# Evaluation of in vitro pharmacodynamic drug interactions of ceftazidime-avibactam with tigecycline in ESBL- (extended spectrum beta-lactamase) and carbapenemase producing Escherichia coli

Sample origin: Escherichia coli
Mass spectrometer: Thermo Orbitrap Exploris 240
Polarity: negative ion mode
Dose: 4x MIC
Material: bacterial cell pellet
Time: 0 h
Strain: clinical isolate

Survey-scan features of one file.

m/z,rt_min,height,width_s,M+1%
61.0181,12.02,2.1e6,6,-
171.0066,12.02,1.9e5,6,-
179.0383,12.05,1.4e5,16,-
229.0120,12.06,1.8e5,6,7
401.0163,12.06,1.3e5,9,12
278.0007,12.08,9.9e4,27,-
60.0180,12.09,8.9e4,4,-
61.0182,12.10,2.0e6,2,-
145.0144,12.10,1.4e6,5,5
101.0245,12.10,5.2e5,5,5
347.0404,12.10,2.2e5,6,-
117.9288,12.10,6.2e4,26,-
134.8948,12.11,9.1e5,20,-
168.9910,12.11,1.2e5,6,-
628.0562,12.12,3.9e5,5,18
89.0245,12.12,3.5e5,18,-
302.5338,12.12,3.2e5,5,20
235.9538,12.12,1.2e5,25,-
644.0300,12.12,1.2e5,5,20
313.9312,12.12,1.1e5,26,-
117.0196,12.13,2.0e6,5,-
61.0182,12.13,2.0e6,3,-
208.9348,12.13,2.5e5,24,-
158.9393,12.13,2.2e5,36,-
210.9318,12.13,1.1e5,24,-
286.9121,12.13,1.0e5,24,-
232.9248,12.13,8.3e4,25,-
83.0252,12.14,3.5e5,52,-
250.9817,12.14,1.4e5,24,-
155.0019,12.17,5.3e5,23,-
196.9945,12.18,9.3e4,24,-
146.9661,12.20,1.7e6,4,-
306.0499,12.20,5.3e5,7,9
243.0988,12.21,3.0e5,5,13
131.0351,12.21,1.5e5,22,6
61.0181,12.23,2.0e6,4,-
179.0383,12.23,1.6e5,7,-
146.9661,12.24,1.6e6,11,-
156.9910,12.24,4.9e5,16,-
116.9726,12.24,7.2e4,22,-
119.9471,12.26,9.1e4,18,-
147.0300,12.27,1.4e6,2,-
233.0781,12.27,1.1e5,6,10
229.0120,12.27,1.0e5,8,8
106.0412,12.27,9.0e4,2,-
73.0296,12.28,5.0e5,11,-
172.9581,12.28,2.5e5,24,-
247.0937,12.28,1.8e5,6,10
129.0195,12.29,2.1e5,3,-
179.0383,12.29,1.5e5,21,-
155.0019,12.33,5.6e5,7,-
314.9306,12.33,6.2e4,31,-
562.0481,12.35,1.0e5,5,21
61.0181,12.37,2.0e6,6,-
132.8680,12.37,2.1e5,27,-
393.5422,12.37,2.1e5,8,25
232.0076,12.38,1.7e5,9,7
134.8649,12.38,1.2e5,34,-
401.5290,12.38,6.8e4,8,30
606.0743,12.39,2.5e5,5,21
766.1075,12.39,1.3e5,10,27
383.5485,12.39,7.7e4,8,50
273.1206,12.40,8.7e5,5,10
255.1101,12.40,1.8e5,5,14
295.1025,12.40,8.4e4,4,-
134.8663,12.40,6.8e4,29,-
61.0182,12.42,1.9e6,4,-
129.0195,12.42,5.1e5,10,-
155.0019,12.43,5.5e5,10,-
78.9591,12.43,1.6e5,2,-
96.9697,12.44,2.1e6,3,-
134.8948,12.44,9.9e5,14,-
148.0334,12.44,3.2e5,10,-
233.0781,12.45,8.0e5,3,7
160.0253,12.45,6.3e4,3,-
359.9798,12.45,6.2e4,4,-
251.0038,12.45,6.1e4,4,-
272.8834,12.46,5.8e5,5,-
195.9060,12.46,4.2e5,4,8
245.1144,12.46,3.1e5,5,12
246.9553,12.46,2.0e5,4,-
192.9116,12.46,1.2e5,4,-
184.9549,12.46,1.1e5,4,-
273.8833,12.46,1.0e5,5,-
290.0996,12.46,7.0e4,5,-
227.1040,12.47,9.1e4,6,-
61.0181,12.50,2.1e6,8,-
73.0296,12.50,4.8e5,7,-
314.9057,12.50,3.9e5,11,-
216.9286,12.50,3.6e5,13,-
182.9971,12.50,1.8e5,10,-
158.9256,12.50,8.1e4,7,-
198.9835,12.50,7.4e4,11,-
176.9361,12.51,1.8e6,7,-
78.9591,12.51,1.6e6,11,-
231.0988,12.51,5.4e5,6,9
292.9236,12.51,3.7e5,6,-
213.0882,12.51,2.4e5,5,10
178.9729,12.51,2.2e5,17,-
229.0120,12.51,1.8e5,7,8
198.9181,12.51,1.4e5,12,-
329.0759,12.51,1.3e5,6,-
428.8567,12.51,1.0e5,9,-
179.8847,12.51,1.0e5,6,-
236.9029,12.51,9.9e4,7,-
532.8413,12.51,8.5e4,11,-
268.9162,12.51,7.4e4,9,-
548.8155,12.51,6.7e4,11,-
278.9498,12.51,6.4e4,7,-
178.8845,12.52,9.1e5,6,-
197.8952,12.52,9.1e5,8,12
174.9471,12.52,6.0e5,7,-
194.9007,12.52,4.5e5,7,-
412.8829,12.52,2.5e5,9,-
254.9135,12.52,2.4e5,8,-
296.8202,12.52,1.0e5,4,19
133.9919,12.52,1.0e5,13,-
328.9374,12.52,8.4e4,6,-
334.8800,12.52,6.9e4,7,-
232.9025,12.53,1.2e5,13,-
450.8387,12.53,8.3e4,13,-
184.9585,12.54,6.2e4,6,-
214.9692,12.54,6.2e4,14,-
274.8724,12.55,2.7e5,8,-
330.8797,12.55,1.1e5,11,-
184.9859,12.55,1.1e5,8,-
336.8878,12.55,1.1e5,14,-
434.8648,12.55,1.1e5,13,-
207.9923,12.55,8.3e4,9,-
191.0200,12.57,9.4e5,9,8
152.9865,12.57,3.0e5,9,4
257.9750,12.57,7.7e4,5,-
116.9287,12.58,2.4e5,6,-
192.9116,12.59,1.2e5,20,-
352.8619,12.59,7.4e4,14,-
195.9061,12.61,3.1e5,17,9
205.0355,12.61,1.7e5,19,-
61.0182,12.62,2.1e6,4,-
147.0301,12.62,1.8e6,6,-
133.0144,12.62,6.2e5,9,-
61.0182,12.65,1.9e6,3,-
313.9313,12.65,8.4e4,6,-
217.0832,12.66,2.1e5,11,10
156.9913,12.67,3.7e5,4,-
116.9287,12.68,2.7e5,6,-
523.9995,12.68,7.5e4,7,-
448.0047,12.71,1.8e5,9,15
462.1735,12.71,6.7e4,4,-
61.0182,12.72,2.1e6,6,-
62.7838,12.72,4.1e5,3,-
587.0298,12.72,3.1e5,5,22
603.0037,12.72,1.7e5,4,15
685.0065,12.72,1.4e5,5,19
463.9785,12.72,7.8e4,8,-
706.9883,12.72,6.7e4,6,-
73.0296,12.73,4.7e5,9,-
545.9812,12.73,9.9e4,9,15
125.9005,12.73,6.9e4,80,-
61.0182,12.74,2.0e6,4,-
116.9287,12.74,2.8e5,9,-
356.1041,12.75,7.5e4,21,17
155.0020,12.76,5.7e5,18,-
618.0855,12.76,4.7e5,5,22
259.0226,12.76,1.9e5,6,8
377.0346,12.76,6.6e4,5,24
156.9913,12.77,3.5e5,4,-
322.0449,12.79,1.3e6,7,9
420.0223,12.79,1.0e5,6,-
345.0081,12.79,8.1e4,9,-
96.9697,12.80,1.8e6,9,-
233.0781,12.80,4.1e5,6,7
249.0268,12.81,4.1e5,11,-
124.0197,12.81,1.9e5,4,6
246.0276,12.82,2.2e5,12,-
366.9903,12.84,1.0e5,13,-
248.0303,12.84,7.1e4,13,-
269.0129,12.85,2.3e5,14,-
246.0338,12.85,9.5e4,11,-
261.0383,12.87,1.7e6,6,6
359.0158,12.87,7.1e4,5,-
61.0182,12.88,2.0e6,7,-
219.0625,12.88,6.9e4,5,-
116.9287,12.89,2.2e5,3,-
284.9869,12.90,9.0e4,14,-
678.0950,12.93,7.3e5,5,23
339.0463,12.93,4.8e5,6,30
349.5357,12.93,1.5e5,6,26
700.0771,12.93,8.8e4,6,30
122.9800,12.94,6.6e4,22,-
115.0038,12.95,9.6e5,3,5
259.0226,12.96,2.3e5,7,8
71.0139,12.97,3.4e5,5,-
156.9911,13.00,4.2e5,14,-
116.9287,13.00,2.7e5,8,-
314.9306,13.00,8.0e4,71,-
289.0333,13.01,2.8e5,6,9
61.0182,13.03,1.9e6,3,-
146.9662,13.03,5.0e5,9,-
83.0252,13.03,4.2e5,58,-
106.0412,13.03,1.1e5,3,-
61.0182,13.06,2.0e6,2,-
61.0182,13.09,2.0e6,6,-
155.0020,13.09,5.8e5,17,-
374.0633,13.09,2.8e5,6,24
85.0296,13.09,1.2e5,8,-
111.0089,13.09,7.1e4,6,-
173.0093,13.10,8.3e5,6,6
639.1090,13.11,1.4e6,6,23
129.0195,13.11,4.1e5,7,4
362.0514,13.11,3.2e5,6,11
313.9312,13.11,2.5e5,43,-
286.9121,13.11,1.8e5,31,-
601.1622,13.11,9.2e4,4,22
661.0907,13.12,6.1e4,5,20
203.0676,13.13,6.9e4,5,-
179.0384,13.14,1.7e5,44,-
232.9249,13.14,1.2e5,33,-
355.9785,13.14,8.7e4,33,-
242.1513,13.14,7.4e4,9,-
61.0182,13.16,1.9e6,3,-
61.0182,13.18,1.9e6,5,-
146.9661,13.18,6.9e5,6,-
156.9910,13.18,4.0e5,39,-
146.9661,13.21,5.9e5,4,-
402.9956,13.23,9.8e5,7,9
96.9697,13.23,5.6e5,36,-
424.9776,13.23,9.0e4,7,-
423.0305,13.25,9.8e4,19,13
61.0182,13.26,1.9e6,3,-
106.0412,13.30,6.7e4,4,-
146.9661,13.31,7.2e5,4,-
61.0182,13.33,1.8e6,3,-
146.9661,13.36,7.8e5,6,-
83.0251,13.37,3.7e5,6,-
480.9822,13.37,7.6e4,8,12
61.0181,13.38,1.9e6,5,-
73.0296,13.40,4.4e5,10,-
83.0251,13.41,3.4e5,2,-
96.9601,13.41,2.5e5,3,-
531.2420,13.41,6.4e4,6,23
83.0251,13.44,3.7e5,3,-
61.0181,13.45,2.0e6,5,-
133.0143,13.45,8.7e5,5,-
259.0225,13.46,6.3e5,6,7
272.8833,13.46,4.8e5,25,-
241.0580,13.47,1.6e5,4,12
165.0195,13.48,3.5e5,51,-
192.9115,13.48,1.3e5,9,-
196.9026,13.48,6.3e4,7,-
61.0182,13.50,1.9e6,3,-
96.9602,13.50,1.5e6,7,-
133.0144,13.50,1.2e6,7,-
134.8948,13.50,8.7e5,7,-
155.0019,13.50,6.5e5,11,-
191.0199,13.50,4.6e5,6,7
236.9530,13.50,4.5e5,36,-
116.9286,13.50,4.5e5,11,-
195.9060,13.50,3.8e5,9,9
149.0093,13.50,1.9e5,8,-
205.0355,13.50,1.3e5,7,-
216.9095,13.50,1.1e5,5,-
133.9919,13.50,9.1e4,11,-
135.8949,13.50,8.8e4,16,-
91.0303,13.50,8.2e4,140,-
237.9532,13.50,6.2e4,24,-
356.1720,13.51,9.7e4,9,21
61.0182,13.52,1.9e6,4,-
273.8832,13.52,9.1e4,28,-
61.0182,13.57,1.9e6,3,-
386.0166,13.58,1.8e5,8,-
155.0019,13.62,6.3e5,5,-
83.0251,13.62,4.1e5,6,-
116.9287,13.62,3.9e5,6,-
106.0412,13.62,1.2e5,3,-
146.9661,13.64,5.1e5,6,-
258.0385,13.64,2.2e5,9,7
134.8950,13.66,4.2e5,4,-
184.9858,13.69,4.2e5,4,-
517.2266,13.69,6.6e4,8,19
61.0182,13.70,1.9e6,3,-
83.0251,13.70,3.8e5,4,-
355.9784,13.70,7.1e4,24,-
133.0144,13.72,8.4e5,3,-
119.0171,13.72,2.1e5,5,-
184.9858,13.73,5.1e5,4,3
61.0206,13.75,6.2e4,7,-
133.0144,13.76,9.1e5,5,-
146.9661,13.76,6.2e5,7,-
302.1472,13.79,6.4e4,5,-
155.0019,13.80,6.5e5,9,-
809.2914,13.80,1.0e5,11,12
61.0181,13.81,2.0e6,3,-
278.0007,13.81,1.9e5,67,-
179.0383,13.81,1.7e5,42,-
286.9121,13.82,1.6e5,26,-
60.0179,13.82,8.8e4,2,-
252.9788,13.82,7.8e4,58,-
809.6259,13.82,6.4e4,10,-
250.9817,13.84,2.1e5,59,-
808.6227,13.85,1.7e5,10,98
288.9091,13.85,7.3e4,26,-
155.0019,13.86,6.7e5,5,-
141.0171,13.87,2.1e6,16,-
429.0882,13.87,3.4e5,25,14
356.0872,13.87,7.9e4,6,-
340.1130,13.88,1.8e5,6,15
235.9537,13.90,2.3e5,36,-
208.9348,13.91,3.8e5,56,-
210.9318,13.91,1.5e5,59,-
274.1410,13.92,2.9e5,5,13
155.0019,13.93,6.6e5,3,-
191.0199,13.93,4.1e5,2,-
147.0300,13.93,1.1e5,21,-
62.0215,13.93,6.2e4,107,-
133.0144,13.94,2.1e6,7,-
89.0245,13.95,3.9e5,58,5
65.0146,13.95,2.3e5,61,-
306.0767,13.95,2.0e5,13,12
449.1061,13.95,1.3e5,9,-
433.1320,13.95,1.3e5,10,-
411.1503,13.96,8.4e5,8,-
83.0251,13.96,4.1e5,22,-
779.3421,13.98,1.9e5,5,46
489.0932,13.98,1.5e5,5,27
801.3244,13.98,1.2e5,5,45
149.0093,13.98,1.2e5,7,-
487.1353,13.98,1.0e5,6,17
445.0879,13.99,2.8e5,6,17
97.2930,13.99,6.9e4,5,-
191.0199,14.00,7.3e5,6,9
73.0295,14.00,4.7e5,8,-
427.1240,14.00,3.7e5,7,18
412.1537,14.00,1.5e5,7,19
115.0038,14.00,1.2e5,34,-
235.9917,14.00,6.4e4,6,-
505.9886,14.01,1.4e6,9,12
236.9881,14.01,2.4e5,6,-
205.0355,14.01,2.2e5,8,-
426.0227,14.02,2.1e5,11,14
155.0019,14.03,7.1e5,9,-
73.0296,14.03,5.1e5,18,-
527.9705,14.03,1.3e5,9,12
263.4754,14.03,1.2e5,10,-
543.9444,14.03,6.8e4,8,-
106.0412,14.06,1.2e5,2,-
247.9901,14.06,7.6e4,16,-
208.9348,14.08,4.3e5,13,-
272.8833,14.08,3.3e5,11,-
210.9318,14.08,1.7e5,13,-
146.9661,14.09,3.6e5,4,-
313.9312,14.10,2.4e5,12,-
286.9121,14.10,1.9e5,12,-
273.8833,14.10,6.9e4,11,-
141.0171,14.11,2.0e6,4,5
134.8950,14.11,3.8e5,4,-
83.0251,14.13,4.1e5,4,-
402.0115,14.13,3.8e5,8,10
106.0412,14.13,2.1e5,3,-
275.0887,14.15,9.9e4,6,13
155.0019,14.16,6.6e5,4,-
288.9091,14.16,7.2e4,11,-
141.0171,14.19,2.0e6,7,-
61.0181,14.20,2.0e6,7,-
604.0699,14.20,8.4e4,5,23
146.9661,14.21,5.9e5,7,-
83.0251,14.21,4.0e5,3,-
620.0534,14.21,1.5e5,6,22
337.0781,14.22,6.4e4,6,21
155.0019,14.24,6.7e5,11,-
61.0181,14.27,2.1e6,8,-
133.0144,14.27,1.8e6,8,-
131.0828,14.28,1.7e5,8,-
533.3681,14.28,1.2e5,6,-
173.1045,14.29,2.0e6,9,6
136.0995,14.29,7.0e5,9,-
261.1277,14.29,3.5e5,15,-
381.2389,14.29,2.5e5,9,-
359.2569,14.29,2.1e5,7,-
539.3883,14.29,2.0e5,6,-
180.1217,14.29,1.7e5,8,-
575.3649,14.29,1.3e5,7,-
160.0825,14.29,8.9e4,13,-
242.1203,14.29,7.6e4,9,-
178.1214,14.30,6.0e5,9,-
162.0982,14.30,2.1e5,9,-
395.2335,14.30,1.1e5,9,-
375.2188,14.30,9.1e4,10,-
602.3838,14.30,7.2e4,6,-
569.3448,14.30,6.8e4,8,-
141.0171,14.31,1.9e6,6,-
742.0679,14.31,3.3e5,6,23
277.1016,14.31,1.2e5,13,-
397.2128,14.31,9.5e4,9,-
264.1022,14.32,9.0e4,14,-
255.1076,14.33,6.7e4,13,-
83.0251,14.34,5.0e5,8,-
184.9858,14.34,4.1e5,17,5
106.0412,14.34,3.1e5,3,-
91.0302,14.34,1.1e5,111,-
686.6946,14.35,6.8e4,6,66
